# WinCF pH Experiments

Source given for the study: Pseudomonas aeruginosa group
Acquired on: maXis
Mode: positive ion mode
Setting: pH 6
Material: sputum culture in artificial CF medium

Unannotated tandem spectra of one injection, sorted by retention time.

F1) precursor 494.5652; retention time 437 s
|| m/e || relative abundance [%] ||
|| 133.0854 || 28 ||
|| 149.0222 || 8 ||
|| 154.1344 || 9 ||
|| 169.1213 || 12 ||
|| 177.1138 || 12 ||
|| 181.0556 || 9 ||
|| 184.0696 || 23 ||
|| 195.1201 || 8 ||
|| 196.1043 || 8 ||
|| 203.0402 || 7 ||
|| 214.2573 || 9 ||
|| 218.0800 || 10 ||
|| 227.2614 || 11 ||
|| 232.9558 || 7 ||
|| 254.2874 || 9 ||
|| 255.1186 || 10 ||
|| 257.1259 || 8 ||
|| 264.2896 || 8 ||
|| 270.3210 || 8 ||
|| 284.3294 || 10 ||
|| 306.2484 || 7 ||
|| 308.1611 || 13 ||
|| 308.3251 || 7 ||
|| 310.9099 || 7 ||
|| 355.2237 || 10 ||
|| 363.1774 || 10 ||
|| 364.1849 || 7 ||
|| 393.2662 || 7 ||
|| 394.4023 || 9 ||
|| 407.2162 || 7 ||
|| 460.9002 || 10 ||
|| 461.1947 || 9 ||
|| 478.2935 || 9 ||
|| 478.8240 || 7 ||
|| 491.4154 || 12 ||
|| 494.5658 || 100 ||

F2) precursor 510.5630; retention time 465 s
|| m/e || relative abundance [%] ||
|| 98.0959 || 10 ||
|| 133.0929 || 9 ||
|| 170.8706 || 10 ||
|| 177.1134 || 9 ||
|| 189.1084 || 8 ||
|| 195.0618 || 9 ||
|| 199.1024 || 8 ||
|| 225.0716 || 10 ||
|| 230.0914 || 7 ||
|| 241.1453 || 8 ||
|| 243.1311 || 7 ||
|| 254.0782 || 10 ||
|| 254.2823 || 15 ||
|| 258.2778 || 12 ||
|| 269.1068 || 12 ||
|| 270.2788 || 9 ||
|| 286.3098 || 8 ||
|| 287.2057 || 9 ||
|| 303.1739 || 10 ||
|| 323.1483 || 12 ||
|| 326.1532 || 8 ||
|| 351.2932 || 9 ||
|| 371.3398 || 9 ||
|| 381.7814 || 10 ||
|| 419.3633 || 8 ||
|| 449.3781 || 9 ||
|| 450.3731 || 8 ||
|| 451.3376 || 14 ||
|| 476.3911 || 8 ||
|| 480.5217 || 10 ||
|| 492.5481 || 19 ||
|| 493.3703 || 8 ||
|| 493.5447 || 8 ||
|| 508.5703 || 10 ||
|| 508.6024 || 15 ||
|| 510.5641 || 100 ||

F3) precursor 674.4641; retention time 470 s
|| m/e || relative abundance [%] ||
|| 109.1001 || 14 ||
|| 117.0895 || 15 ||
|| 126.0497 || 13 ||
|| 133.0869 || 14 ||
|| 151.1528 || 13 ||
|| 177.1045 || 13 ||
|| 184.0696 || 32 ||
|| 186.0700 || 13 ||
|| 237.2316 || 14 ||
|| 259.1649 || 16 ||
|| 267.1205 || 63 ||
|| 268.1251 || 21 ||
|| 269.1231 || 22 ||
|| 290.0896 || 12 ||
|| 295.1493 || 16 ||
|| 297.2806 || 13 ||
|| 305.1984 || 13 ||
|| 323.1831 || 100 ||
|| 323.2659 || 15 ||
|| 324.1939 || 15 ||
|| 333.2707 || 21 ||
|| 343.2327 || 12 ||
|| 344.1503 || 12 ||
|| 355.2121 || 15 ||
|| 363.2784 || 15 ||
|| 375.7462 || 14 ||
|| 405.3207 || 12 ||
|| 416.1854 || 13 ||
|| 433.1869 || 22 ||
|| 434.1963 || 15 ||
|| 471.2341 || 54 ||
|| 489.2467 || 29 ||
|| 527.3010 || 26 ||
|| 535.4619 || 14 ||
|| 537.5227 || 19 ||
|| 583.3741 || 15 ||

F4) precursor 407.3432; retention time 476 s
|| m/e || relative abundance [%] ||
|| 99.0034 || 6 ||
|| 109.0958 || 7 ||
|| 110.0613 || 4 ||
|| 123.1077 || 6 ||
|| 124.0380 || 7 ||
|| 130.0624 || 7 ||
|| 139.1076 || 4 ||
|| 175.1108 || 5 ||
|| 178.1144 || 5 ||
|| 181.0338 || 6 ||
|| 184.0708 || 32 ||
|| 185.0704 || 6 ||
|| 185.1165 || 7 ||
|| 226.9359 || 4 ||
|| 243.9682 || 6 ||
|| 250.1765 || 5 ||
|| 259.1437 || 5 ||
|| 264.2669 || 14 ||
|| 265.2652 || 5 ||
|| 276.0472 || 4 ||
|| 280.3008 || 3 ||
|| 292.2668 || 4 ||
|| 294.3673 || 5 ||
|| 347.2840 || 5 ||
|| 353.2101 || 7 ||
|| 359.0696 || 5 ||
|| 363.2136 || 6 ||
|| 366.4180 || 7 ||
|| 369.2926 || 7 ||
|| 387.3745 || 5 ||
|| 388.3885 || 4 ||
|| 405.3128 || 7 ||
|| 407.3415 || 100 ||

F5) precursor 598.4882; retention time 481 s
|| m/e || relative abundance [%] ||
|| 109.0625 || 10 ||
|| 122.8320 || 10 ||
|| 125.1294 || 10 ||
|| 133.0845 || 100 ||
|| 134.0895 || 11 ||
|| 135.0955 || 10 ||
|| 135.1135 || 9 ||
|| 155.1806 || 18 ||
|| 161.1111 || 9 ||
|| 175.0962 || 10 ||
|| 177.1126 || 58 ||
|| 178.1111 || 19 ||
|| 195.1222 || 17 ||
|| 211.2389 || 35 ||
|| 212.2507 || 10 ||
|| 213.2481 || 10 ||
|| 221.1339 || 27 ||
|| 221.1664 || 12 ||
|| 223.1189 || 10 ||
|| 239.1453 || 12 ||
|| 247.2420 || 9 ||
|| 255.2627 || 9 ||
|| 269.2430 || 12 ||
|| 283.1737 || 11 ||
|| 286.3094 || 16 ||
|| 289.2634 || 11 ||
|| 297.2765 || 11 ||
|| 298.3090 || 11 ||
|| 321.2383 || 11 ||
|| 331.2155 || 10 ||
|| 337.1056 || 9 ||
|| 337.2367 || 10 ||
|| 341.3035 || 12 ||
|| 371.2285 || 19 ||
|| 372.2355 || 18 ||
|| 413.2863 || 15 ||

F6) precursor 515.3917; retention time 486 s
|| m/e || relative abundance [%] ||
|| 109.0647 || 9 ||
|| 134.0850 || 10 ||
|| 147.1134 || 11 ||
|| 151.0182 || 11 ||
|| 151.0719 || 8 ||
|| 155.0063 || 8 ||
|| 157.0548 || 8 ||
|| 164.1201 || 10 ||
|| 180.0989 || 10 ||
|| 221.0780 || 9 ||
|| 221.1400 || 8 ||
|| 225.1218 || 8 ||
|| 231.1172 || 8 ||
|| 237.1486 || 8 ||
|| 239.0472 || 10 ||
|| 271.0335 || 12 ||
|| 271.1154 || 7 ||
|| 287.3229 || 8 ||
|| 304.1708 || 12 ||
|| 305.2603 || 14 ||
|| 322.2726 || 10 ||
|| 324.3313 || 9 ||
|| 343.2173 || 9 ||
|| 348.2922 || 9 ||
|| 356.2500 || 10 ||
|| 377.2305 || 8 ||
|| 398.3469 || 14 ||
|| 404.2082 || 7 ||
|| 409.4686 || 7 ||
|| 427.2801 || 8 ||
|| 454.4944 || 11 ||
|| 466.4118 || 10 ||
|| 475.7523 || 10 ||
|| 512.5637 || 17 ||
|| 513.5859 || 14 ||
|| 515.3930 || 100 ||

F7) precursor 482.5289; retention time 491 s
|| m/e || relative abundance [%] ||
|| 95.0845 || 9 ||
|| 111.1231 || 7 ||
|| 127.0669 || 8 ||
|| 133.0810 || 7 ||
|| 135.0049 || 11 ||
|| 153.0991 || 9 ||
|| 155.0112 || 7 ||
|| 159.1166 || 8 ||
|| 173.0205 || 8 ||
|| 181.0229 || 8 ||
|| 192.0964 || 7 ||
|| 194.0768 || 8 ||
|| 197.8752 || 8 ||
|| 199.0582 || 7 ||
|| 203.1783 || 9 ||
|| 226.2559 || 10 ||
|| 228.2461 || 8 ||
|| 254.2860 || 37 ||
|| 255.2887 || 14 ||
|| 256.3034 || 8 ||
|| 258.2744 || 16 ||
|| 286.3066 || 11 ||
|| 291.1937 || 7 ||
|| 296.1158 || 8 ||
|| 301.1344 || 8 ||
|| 325.3378 || 10 ||
|| 341.3025 || 9 ||
|| 353.1649 || 13 ||
|| 367.0571 || 8 ||
|| 385.3034 || 8 ||
|| 413.3146 || 12 ||
|| 464.5229 || 15 ||
|| 465.5474 || 9 ||
|| 468.2421 || 8 ||
|| 480.5137 || 39 ||
|| 482.5305 || 100 ||

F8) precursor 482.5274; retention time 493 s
|| m/e || relative abundance [%] ||
|| 99.0824 || 7 ||
|| 118.0850 || 8 ||
|| 124.0910 || 7 ||
|| 136.1066 || 8 ||
|| 138.0101 || 8 ||
|| 151.1598 || 8 ||
|| 152.0725 || 6 ||
|| 159.1141 || 6 ||
|| 184.0685 || 8 ||
|| 191.1004 || 7 ||
|| 199.0533 || 16 ||
|| 201.0673 || 7 ||
|| 226.2504 || 12 ||
|| 228.2288 || 7 ||
|| 228.2551 || 7 ||
|| 230.2566 || 6 ||
|| 233.2008 || 9 ||
|| 254.2835 || 20 ||
|| 255.2797 || 9 ||
|| 256.2596 || 9 ||
|| 272.3177 || 7 ||
|| 282.3167 || 7 ||
|| 312.2281 || 7 ||
|| 339.2697 || 7 ||
|| 341.3085 || 7 ||
|| 361.3744 || 7 ||
|| 383.3432 || 7 ||
|| 408.4553 || 8 ||
|| 410.8814 || 7 ||
|| 419.3498 || 6 ||
|| 421.3208 || 8 ||
|| 464.5154 || 11 ||
|| 480.2632 || 9 ||
|| 480.5124 || 44 ||
|| 480.5769 || 10 ||
|| 482.5276 || 100 ||

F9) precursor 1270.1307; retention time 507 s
|| m/e || relative abundance [%] ||
|| 184.0735 || 43 ||
|| 185.0733 || 11 ||
|| 514.2889 || 11 ||
|| 550.4012 || 10 ||
|| 593.3906 || 14 ||
|| 632.6202 || 9 ||
|| 643.4908 || 12 ||
|| 734.5507 || 13 ||
|| 756.5460 || 10 ||
|| 757.5579 || 8 ||
|| 760.4713 || 11 ||
|| 760.5867 || 100 ||
|| 761.5992 || 33 ||
|| 761.6942 || 10 ||
|| 761.7436 || 11 ||
|| 762.5938 || 35 ||
|| 782.5820 || 9 ||
|| 782.6671 || 10 ||
|| 783.5541 || 10 ||
|| 785.5727 || 11 ||
|| 786.5977 || 11 ||
|| 787.3175 || 9 ||
|| 787.5735 || 9 ||
|| 788.6009 || 9 ||
|| 799.5292 || 9 ||
|| 804.5450 || 9 ||
|| 806.5479 || 9 ||
|| 809.5878 || 9 ||
|| 812.7072 || 12 ||
|| 816.7015 || 10 ||
|| 826.6501 || 12 ||
|| 831.7101 || 11 ||
|| 839.6630 || 11 ||
|| 850.5498 || 10 ||
|| 977.3183 || 9 ||
|| 1241.8804 || 9 ||

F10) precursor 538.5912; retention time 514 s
|| m/e || relative abundance [%] ||
|| 119.0722 || 6 ||
|| 134.0828 || 9 ||
|| 139.1100 || 9 ||
|| 140.0729 || 7 ||
|| 140.1435 || 10 ||
|| 171.1328 || 7 ||
|| 173.0285 || 10 ||
|| 177.7856 || 7 ||
|| 184.0767 || 7 ||
|| 194.0826 || 7 ||
|| 195.1201 || 8 ||
|| 196.0788 || 6 ||
|| 201.1633 || 7 ||
|| 216.1025 || 7 ||
|| 240.1580 || 7 ||
|| 245.1090 || 7 ||
|| 256.2599 || 21 ||
|| 256.3163 || 11 ||
|| 265.2690 || 7 ||
|| 267.2313 || 10 ||
|| 272.3147 || 9 ||
|| 282.3157 || 19 ||
|| 283.3167 || 9 ||
|| 286.3099 || 14 ||
|| 313.2057 || 7 ||
|| 357.2676 || 9 ||
|| 396.1909 || 7 ||
|| 397.3672 || 13 ||
|| 398.3748 || 8 ||
|| 404.3283 || 7 ||
|| 454.4904 || 7 ||
|| 517.1190 || 7 ||
|| 521.5912 || 11 ||
|| 532.7902 || 7 ||
|| 536.6147 || 9 ||
|| 538.5900 || 100 ||

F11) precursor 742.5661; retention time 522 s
|| m/e || relative abundance [%] ||
|| 109.0999 || 4 ||
|| 184.0730 || 100 ||
|| 203.1839 || 5 ||
|| 213.1610 || 4 ||
|| 219.2138 || 5 ||
|| 272.1405 || 5 ||
|| 277.2272 || 4 ||
|| 313.2709 || 13 ||
|| 314.2794 || 4 ||
|| 321.2133 || 5 ||
|| 332.1386 || 5 ||
|| 332.2980 || 5 ||
|| 336.1719 || 5 ||
|| 337.2677 || 5 ||
|| 339.2916 || 5 ||
|| 422.9477 || 4 ||
|| 439.2537 || 4 ||
|| 482.3451 || 4 ||
|| 493.4118 || 4 ||
|| 531.4139 || 5 ||
|| 537.5342 || 5 ||
|| 538.5184 || 5 ||
|| 558.4929 || 4 ||
|| 569.6248 || 5 ||
|| 599.4994 || 21 ||
|| 600.5063 || 26 ||
|| 602.5249 || 7 ||
|| 603.5452 || 6 ||
|| 603.5967 || 5 ||
|| 604.4224 || 6 ||
|| 604.5411 || 7 ||
|| 605.5505 || 18 ||
|| 644.3068 || 6 ||
|| 683.4955 || 8 ||
|| 684.4249 || 5 ||
|| 742.5677 || 11 ||

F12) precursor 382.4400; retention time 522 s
|| m/e || relative abundance [%] ||
|| 93.0724 || 9 ||
|| 109.0646 || 13 ||
|| 109.1053 || 9 ||
|| 111.1210 || 13 ||
|| 121.1000 || 10 ||
|| 145.1429 || 11 ||
|| 159.1115 || 10 ||
|| 163.1055 || 10 ||
|| 184.0752 || 7 ||
|| 186.7860 || 9 ||
|| 197.0484 || 10 ||
|| 215.1770 || 10 ||
|| 229.0787 || 10 ||
|| 236.2401 || 9 ||
|| 242.2802 || 8 ||
|| 265.2751 || 7 ||
|| 282.3175 || 11 ||
|| 289.7470 || 8 ||
|| 293.1983 || 11 ||
|| 324.3206 || 10 ||
|| 350.3873 || 11 ||
|| 380.3268 || 11 ||
|| 382.4401 || 100 ||

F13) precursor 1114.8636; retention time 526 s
|| m/e || relative abundance [%] ||
|| 299.0612 || 2 ||
|| 305.2183 || 3 ||
|| 329.1168 || 2 ||
|| 399.9807 || 3 ||
|| 462.2521 || 2 ||
|| 473.3219 || 4 ||
|| 474.3175 || 3 ||
|| 478.1959 || 2 ||
|| 491.3641 || 4 ||
|| 492.1276 || 2 ||
|| 492.1598 || 2 ||
|| 494.2995 || 3 ||
|| 494.5667 || 100 ||
|| 495.2999 || 13 ||
|| 495.3840 || 2 ||
|| 495.5680 || 30 ||
|| 495.6636 || 3 ||
|| 496.3016 || 8 ||
|| 496.5701 || 8 ||
|| 496.9309 || 2 ||
|| 497.5289 || 2 ||
|| 499.2261 || 2 ||
|| 643.2947 || 4 ||
|| 782.5734 || 3 ||
|| 783.5798 || 3 ||
|| 825.8256 || 2 ||

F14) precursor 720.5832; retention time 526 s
|| m/e || relative abundance [%] ||
|| 101.0568 || 2 ||
|| 109.0998 || 2 ||
|| 138.8637 || 2 ||
|| 184.0731 || 100 ||
|| 185.0756 || 13 ||
|| 577.5196 || 6 ||
|| 577.6337 || 3 ||
|| 578.5201 || 4 ||
|| 579.5349 || 2 ||
|| 683.2263 || 11 ||
|| 684.2399 || 2 ||
|| 720.5937 || 2 ||

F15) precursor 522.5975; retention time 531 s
|| m/e || relative abundance [%] ||
|| 104.0686 || 10 ||
|| 129.0535 || 11 ||
|| 133.0653 || 7 ||
|| 134.9984 || 11 ||
|| 140.0661 || 11 ||
|| 145.0523 || 10 ||
|| 155.1156 || 9 ||
|| 177.0921 || 10 ||
|| 184.0757 || 11 ||
|| 195.1367 || 11 ||
|| 205.1984 || 10 ||
|| 221.1227 || 9 ||
|| 244.2668 || 7 ||
|| 245.8662 || 8 ||
|| 257.1577 || 7 ||
|| 268.3149 || 12 ||
|| 286.3236 || 7 ||
|| 320.2744 || 9 ||
|| 324.3499 || 11 ||
|| 327.2813 || 9 ||
|| 362.3320 || 8 ||
|| 383.3482 || 8 ||
|| 391.3643 || 9 ||
|| 405.3288 || 7 ||
|| 413.3602 || 8 ||
|| 434.3196 || 10 ||
|| 449.3821 || 8 ||
|| 477.3806 || 9 ||
|| 480.5067 || 7 ||
|| 482.5149 || 7 ||
|| 484.5343 || 7 ||
|| 505.3177 || 11 ||
|| 520.3705 || 7 ||
|| 520.4431 || 8 ||
|| 520.5904 || 16 ||
|| 522.5983 || 100 ||

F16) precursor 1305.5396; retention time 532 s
|| m/e || relative abundance [%] ||
|| 135.0031 || 11 ||
|| 184.0723 || 13 ||
|| 338.2903 || 9 ||
|| 644.2838 || 8 ||
|| 645.3033 || 9 ||
|| 654.8212 || 15 ||
|| 662.2739 || 11 ||
|| 679.3553 || 13 ||
|| 680.3626 || 11 ||
|| 681.5182 || 9 ||
|| 682.3792 || 14 ||
|| 685.1711 || 10 ||
|| 685.2491 || 100 ||
|| 685.3770 || 12 ||
|| 685.4261 || 9 ||
|| 685.7957 || 8 ||
|| 686.2547 || 21 ||
|| 686.4389 || 12 ||
|| 687.2448 || 86 ||
|| 687.4572 || 8 ||
|| 687.6240 || 8 ||
|| 688.2589 || 13 ||
|| 689.2411 || 14 ||
|| 703.5718 || 11 ||
|| 725.5592 || 9 ||
|| 742.5557 || 9 ||
|| 751.5855 || 11 ||
|| 756.5637 || 10 ||
|| 782.5435 || 12 ||
|| 782.5809 || 19 ||
|| 788.6078 || 9 ||
|| 810.5937 || 14 ||
|| 811.5994 || 14 ||
|| 833.5641 || 9 ||
|| 962.9006 || 10 ||
|| 1181.2769 || 14 ||

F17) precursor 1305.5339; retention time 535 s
|| m/e || relative abundance [%] ||
|| 425.3990 || 12 ||
|| 606.6320 || 9 ||
|| 643.2866 || 9 ||
|| 668.1918 || 11 ||
|| 679.3609 || 10 ||
|| 680.2850 || 7 ||
|| 680.3680 || 14 ||
|| 684.2480 || 12 ||
|| 685.0944 || 15 ||
|| 685.2437 || 100 ||
|| 685.3442 || 8 ||
|| 685.3806 || 10 ||
|| 686.2502 || 15 ||
|| 686.3182 || 8 ||
|| 686.3638 || 9 ||
|| 687.2377 || 53 ||
|| 688.2495 || 32 ||
|| 689.5397 || 8 ||
|| 723.4789 || 9 ||
|| 726.1226 || 10 ||
|| 760.5956 || 11 ||
|| 766.5266 || 10 ||
|| 768.5972 || 7 ||
|| 781.5800 || 10 ||
|| 782.5506 || 11 ||
|| 782.5889 || 13 ||
|| 786.6118 || 10 ||
|| 786.7010 || 10 ||
|| 796.0506 || 8 ||
|| 796.5835 || 9 ||
|| 824.6820 || 8 ||
|| 833.5854 || 7 ||
|| 837.6851 || 8 ||
|| 844.6898 || 9 ||
|| 1132.5793 || 8 ||
|| 1136.3152 || 8 ||

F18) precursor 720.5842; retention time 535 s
|| m/e || relative abundance [%] ||
|| 56.9762 || 2 ||
|| 102.9619 || 2 ||
|| 110.0005 || 2 ||
|| 123.1066 || 2 ||
|| 184.0722 || 100 ||
|| 184.1151 || 2 ||
|| 185.0740 || 13 ||
|| 186.0772 || 4 ||
|| 308.2881 || 2 ||
|| 339.2872 || 3 ||
|| 482.8880 || 2 ||
|| 577.5129 || 7 ||
|| 579.5286 || 3 ||
|| 683.2303 || 13 ||
|| 684.2346 || 2 ||
|| 720.5803 || 3 ||

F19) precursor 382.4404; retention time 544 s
|| m/e || relative abundance [%] ||
|| 95.0892 || 8 ||
|| 124.9962 || 7 ||
|| 130.1572 || 20 ||
|| 131.0891 || 9 ||
|| 133.1041 || 8 ||
|| 138.1271 || 8 ||
|| 158.1942 || 5 ||
|| 184.0757 || 9 ||
|| 185.0787 || 9 ||
|| 186.2216 || 17 ||
|| 223.7996 || 9 ||
|| 243.2949 || 12 ||
|| 249.1432 || 7 ||
|| 256.2909 || 12 ||
|| 264.1306 || 7 ||
|| 264.2696 || 8 ||
|| 270.3240 || 10 ||
|| 271.3185 || 8 ||
|| 303.2806 || 6 ||
|| 303.3152 || 6 ||
|| 324.3207 || 13 ||
|| 337.0148 || 9 ||
|| 340.3511 || 5 ||
|| 343.2580 || 8 ||
|| 352.2955 || 6 ||
|| 367.4156 || 6 ||
|| 377.1303 || 7 ||
|| 380.2365 || 5 ||
|| 382.4378 || 100 ||

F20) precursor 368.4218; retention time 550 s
|| m/e || relative abundance [%] ||
|| 98.9852 || 8 ||
|| 109.1017 || 8 ||
|| 112.1119 || 11 ||
|| 133.1010 || 9 ||
|| 134.1007 || 9 ||
|| 135.1131 || 7 ||
|| 135.1293 || 11 ||
|| 136.1224 || 7 ||
|| 138.0961 || 6 ||
|| 147.1129 || 7 ||
|| 149.1305 || 11 ||
|| 169.1176 || 10 ||
|| 185.0753 || 8 ||
|| 187.1498 || 8 ||
|| 200.0870 || 10 ||
|| 221.1008 || 7 ||
|| 223.0975 || 12 ||
|| 237.2212 || 12 ||
|| 275.2673 || 7 ||
|| 277.0378 || 9 ||
|| 284.1601 || 6 ||
|| 296.3271 || 6 ||
|| 311.1815 || 6 ||
|| 324.3159 || 9 ||
|| 350.3678 || 7 ||
|| 366.1579 || 4 ||
|| 366.8657 || 5 ||
|| 368.4244 || 100 ||

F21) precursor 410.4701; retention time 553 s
|| m/e || relative abundance [%] ||
|| 119.0872 || 13 ||
|| 121.0999 || 10 ||
|| 132.0967 || 9 ||
|| 154.1313 || 9 ||
|| 158.1838 || 9 ||
|| 171.1247 || 8 ||
|| 184.0726 || 26 ||
|| 186.2186 || 7 ||
|| 187.2209 || 5 ||
|| 195.8475 || 5 ||
|| 209.1288 || 8 ||
|| 242.2848 || 8 ||
|| 264.2820 || 10 ||
|| 266.2829 || 8 ||
|| 270.3137 || 11 ||
|| 293.0757 || 7 ||
|| 309.3055 || 5 ||
|| 324.3345 || 9 ||
|| 337.0544 || 7 ||
|| 350.3388 || 4 ||
|| 353.3628 || 5 ||
|| 392.4294 || 7 ||
|| 408.3660 || 11 ||
|| 410.4702 || 100 ||

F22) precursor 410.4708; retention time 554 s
|| m/e || relative abundance [%] ||
|| 100.9370 || 14 ||
|| 121.0934 || 6 ||
|| 135.1200 || 5 ||
|| 138.8989 || 6 ||
|| 139.0910 || 9 ||
|| 145.1237 || 14 ||
|| 149.1284 || 7 ||
|| 151.1109 || 9 ||
|| 173.0701 || 10 ||
|| 177.1498 || 14 ||
|| 184.0756 || 26 ||
|| 198.2164 || 8 ||
|| 214.2652 || 8 ||
|| 227.1602 || 10 ||
|| 242.2848 || 12 ||
|| 247.2076 || 8 ||
|| 255.2923 || 10 ||
|| 257.2652 || 10 ||
|| 260.1716 || 8 ||
|| 264.2821 || 11 ||
|| 303.2733 || 8 ||
|| 319.3030 || 9 ||
|| 324.3167 || 10 ||
|| 339.3905 || 8 ||
|| 399.2198 || 5 ||
|| 408.3811 || 12 ||
|| 408.4556 || 9 ||
|| 410.4720 || 100 ||

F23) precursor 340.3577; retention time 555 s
|| m/e || relative abundance [%] ||
|| 101.1210 || 13 ||
|| 102.0908 || 5 ||
|| 104.1111 || 8 ||
|| 110.1052 || 7 ||
|| 121.1002 || 7 ||
|| 122.1568 || 12 ||
|| 124.1222 || 4 ||
|| 129.1075 || 13 ||
|| 133.0995 || 7 ||
|| 135.1183 || 12 ||
|| 144.1414 || 12 ||
|| 149.0219 || 6 ||
|| 149.1335 || 9 ||
|| 152.8486 || 4 ||
|| 158.1529 || 8 ||
|| 172.0833 || 7 ||
|| 179.1772 || 7 ||
|| 183.2014 || 7 ||
|| 184.0714 || 8 ||
|| 186.1810 || 10 ||
|| 222.0723 || 4 ||
|| 236.2374 || 6 ||
|| 242.1492 || 7 ||
|| 264.2729 || 6 ||
|| 266.8287 || 8 ||
|| 277.1184 || 6 ||
|| 282.1376 || 6 ||
|| 284.2924 || 8 ||
|| 285.2981 || 10 ||
|| 298.3026 || 6 ||
|| 322.2943 || 5 ||
|| 338.3008 || 7 ||
|| 338.8457 || 6 ||
|| 340.3578 || 100 ||

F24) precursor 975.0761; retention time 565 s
|| m/e || relative abundance [%] ||
|| 66.9396 || 7 ||
|| 184.0705 || 7 ||
|| 239.1061 || 7 ||
|| 335.1678 || 8 ||
|| 359.1419 || 7 ||
|| 452.3241 || 6 ||
|| 464.5645 || 8 ||
|| 465.1302 || 6 ||
|| 465.3918 || 7 ||
|| 468.3467 || 9 ||
|| 473.4064 || 6 ||
|| 480.5129 || 6 ||
|| 481.3717 || 6 ||
|| 493.3590 || 8 ||
|| 494.2836 || 9 ||
|| 494.5667 || 100 ||
|| 494.6549 || 6 ||
|| 495.3802 || 6 ||
|| 495.5703 || 50 ||
|| 495.6811 || 13 ||
|| 496.5583 || 7 ||
|| 497.5576 || 8 ||
|| 520.5203 || 7 ||
|| 521.3777 || 9 ||
|| 537.4217 || 6 ||
|| 539.5989 || 10 ||
|| 603.3936 || 8 ||
|| 607.4091 || 6 ||
|| 623.2169 || 7 ||
|| 630.6133 || 13 ||
|| 632.6161 || 8 ||
|| 634.6476 || 8 ||
|| 782.5793 || 15 ||
|| 782.6683 || 7 ||
|| 783.5942 || 8 ||
|| 972.7700 || 8 ||

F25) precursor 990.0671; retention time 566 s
|| m/e || relative abundance [%] ||
|| 130.1001 || 15 ||
|| 184.0771 || 12 ||
|| 209.9957 || 8 ||
|| 248.8833 || 11 ||
|| 308.2168 || 9 ||
|| 384.7693 || 10 ||
|| 387.1914 || 8 ||
|| 397.2456 || 9 ||
|| 410.4757 || 12 ||
|| 416.9650 || 9 ||
|| 469.3884 || 17 ||
|| 482.5413 || 9 ||
|| 494.3717 || 9 ||
|| 494.5691 || 25 ||
|| 495.5817 || 20 ||
|| 498.3711 || 10 ||
|| 499.5655 || 13 ||
|| 508.5760 || 15 ||
|| 509.4640 || 8 ||
|| 510.5620 || 100 ||
|| 511.3592 || 8 ||
|| 511.5615 || 32 ||
|| 512.5551 || 24 ||
|| 535.4052 || 11 ||
|| 584.3086 || 12 ||
|| 589.4999 || 9 ||
|| 628.5479 || 10 ||
|| 666.4905 || 9 ||
|| 734.6089 || 13 ||
|| 753.4775 || 10 ||
|| 758.5824 || 9 ||
|| 762.5788 || 11 ||
|| 763.5782 || 10 ||
|| 782.6097 || 14 ||
|| 783.5942 || 15 ||
|| 855.7417 || 8 ||

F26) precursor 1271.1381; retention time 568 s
|| m/e || relative abundance [%] ||
|| 184.0760 || 44 ||
|| 472.3378 || 8 ||
|| 493.1564 || 6 ||
|| 495.5695 || 5 ||
|| 703.5718 || 16 ||
|| 704.5786 || 7 ||
|| 726.5649 || 7 ||
|| 730.5294 || 6 ||
|| 734.5763 || 8 ||
|| 735.6154 || 5 ||
|| 741.1356 || 6 ||
|| 749.7322 || 7 ||
|| 756.1248 || 6 ||
|| 758.5701 || 22 ||
|| 759.5630 || 19 ||
|| 759.7475 || 6 ||
|| 760.5859 || 100 ||
|| 760.7003 || 7 ||
|| 761.5859 || 39 ||
|| 761.6829 || 6 ||
|| 762.5115 || 7 ||
|| 762.5941 || 16 ||
|| 762.9122 || 5 ||
|| 763.5944 || 5 ||
|| 782.5611 || 9 ||
|| 783.0227 || 6 ||
|| 783.5875 || 6 ||
|| 784.5754 || 6 ||
|| 786.5953 || 9 ||
|| 788.6050 || 9 ||
|| 788.6447 || 10 ||
|| 790.6313 || 6 ||
|| 811.5909 || 6 ||
|| 833.6484 || 5 ||
|| 882.7742 || 5 ||
|| 1263.6194 || 6 ||

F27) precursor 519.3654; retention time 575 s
|| m/e || relative abundance [%] ||
|| 99.0865 || 15 ||
|| 120.0795 || 37 ||
|| 123.1187 || 16 ||
|| 135.0074 || 25 ||
|| 165.1659 || 16 ||
|| 166.0880 || 28 ||
|| 167.0874 || 14 ||
|| 168.1036 || 22 ||
|| 198.1048 || 17 ||
|| 207.2190 || 15 ||
|| 231.1052 || 22 ||
|| 237.1364 || 14 ||
|| 256.2591 || 21 ||
|| 264.2825 || 14 ||
|| 270.3175 || 35 ||
|| 278.2379 || 20 ||
|| 295.1147 || 20 ||
|| 298.2476 || 23 ||
|| 299.3162 || 17 ||
|| 310.3522 || 14 ||
|| 338.2859 || 16 ||
|| 351.2143 || 19 ||
|| 407.2346 || 34 ||
|| 408.2383 || 14 ||
|| 434.3686 || 17 ||
|| 458.8402 || 19 ||
|| 461.3601 || 18 ||
|| 464.5122 || 14 ||
|| 473.3563 || 16 ||
|| 476.3858 || 35 ||
|| 501.4413 || 14 ||
|| 504.5486 || 16 ||
|| 516.5496 || 15 ||
|| 517.4219 || 14 ||
|| 517.5464 || 15 ||
|| 519.3700 || 100 ||

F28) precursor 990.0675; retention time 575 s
|| m/e || relative abundance [%] ||
|| 130.1004 || 8 ||
|| 132.1015 || 16 ||
|| 181.0472 || 8 ||
|| 184.0729 || 10 ||
|| 220.2129 || 12 ||
|| 259.2238 || 7 ||
|| 424.4908 || 11 ||
|| 427.3748 || 7 ||
|| 454.4947 || 10 ||
|| 455.8221 || 10 ||
|| 463.4247 || 7 ||
|| 474.3965 || 9 ||
|| 475.4101 || 9 ||
|| 477.4146 || 8 ||
|| 480.4293 || 7 ||
|| 480.5077 || 10 ||
|| 494.5659 || 31 ||
|| 495.5600 || 16 ||
|| 496.5702 || 14 ||
|| 508.5392 || 8 ||
|| 508.5722 || 9 ||
|| 510.5611 || 100 ||
|| 510.6234 || 11 ||
|| 510.6727 || 11 ||
|| 511.5603 || 66 ||
|| 512.5680 || 7 ||
|| 515.4027 || 9 ||
|| 538.5891 || 8 ||
|| 562.1120 || 9 ||
|| 631.6304 || 7 ||
|| 735.5992 || 7 ||
|| 756.5621 || 8 ||
|| 778.5571 || 8 ||
|| 782.5628 || 10 ||
|| 797.4955 || 7 ||
|| 864.4729 || 7 ||

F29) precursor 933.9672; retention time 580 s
|| m/e || relative abundance [%] ||
|| 103.1356 || 6 ||
|| 143.1073 || 6 ||
|| 185.0893 || 7 ||
|| 207.1415 || 7 ||
|| 297.2456 || 7 ||
|| 341.2167 || 5 ||
|| 343.7808 || 5 ||
|| 407.2710 || 5 ||
|| 411.4980 || 6 ||
|| 432.7911 || 7 ||
|| 454.4890 || 14 ||
|| 456.4997 || 8 ||
|| 464.3446 || 6 ||
|| 467.3134 || 7 ||
|| 468.5045 || 7 ||
|| 482.5387 || 6 ||
|| 494.5648 || 100 ||
|| 495.5681 || 42 ||
|| 496.5600 || 8 ||
|| 499.4929 || 6 ||
|| 508.5745 || 6 ||
|| 511.5548 || 5 ||
|| 512.6710 || 7 ||
|| 518.5795 || 6 ||
|| 520.6729 || 5 ||
|| 522.5978 || 6 ||
|| 601.5094 || 7 ||
|| 615.5027 || 5 ||
|| 707.3868 || 6 ||
|| 734.5743 || 8 ||
|| 756.5448 || 5 ||
|| 784.5603 || 5 ||
|| 809.5639 || 5 ||
|| 879.5161 || 5 ||
|| 931.5085 || 6 ||
|| 931.6359 || 5 ||

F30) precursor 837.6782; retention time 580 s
|| m/e || relative abundance [%] ||
|| 49.0371 || 6 ||
|| 86.0404 || 6 ||
|| 102.0645 || 5 ||
|| 146.9879 || 5 ||
|| 154.1289 || 6 ||
|| 183.7746 || 5 ||
|| 184.0725 || 100 ||
|| 185.0757 || 10 ||
|| 241.2124 || 5 ||
|| 276.1989 || 6 ||
|| 353.3554 || 8 ||
|| 362.3007 || 5 ||
|| 390.1858 || 5 ||
|| 423.8066 || 5 ||
|| 424.4698 || 5 ||
|| 483.5596 || 6 ||
|| 494.5594 || 19 ||
|| 494.6622 || 7 ||
|| 495.5701 || 6 ||
|| 510.5650 || 5 ||
|| 575.4514 || 5 ||
|| 577.5209 || 7 ||
|| 610.6940 || 5 ||
|| 636.4446 || 5 ||
|| 650.5040 || 5 ||
|| 651.5372 || 7 ||
|| 654.6379 || 5 ||
|| 699.5681 || 5 ||
|| 768.6045 || 5 ||
|| 774.5197 || 10 ||
|| 775.5099 || 5 ||
|| 778.6003 || 8 ||
|| 780.5894 || 8 ||
|| 782.5589 || 12 ||
|| 834.5923 || 10 ||
|| 835.6011 || 5 ||
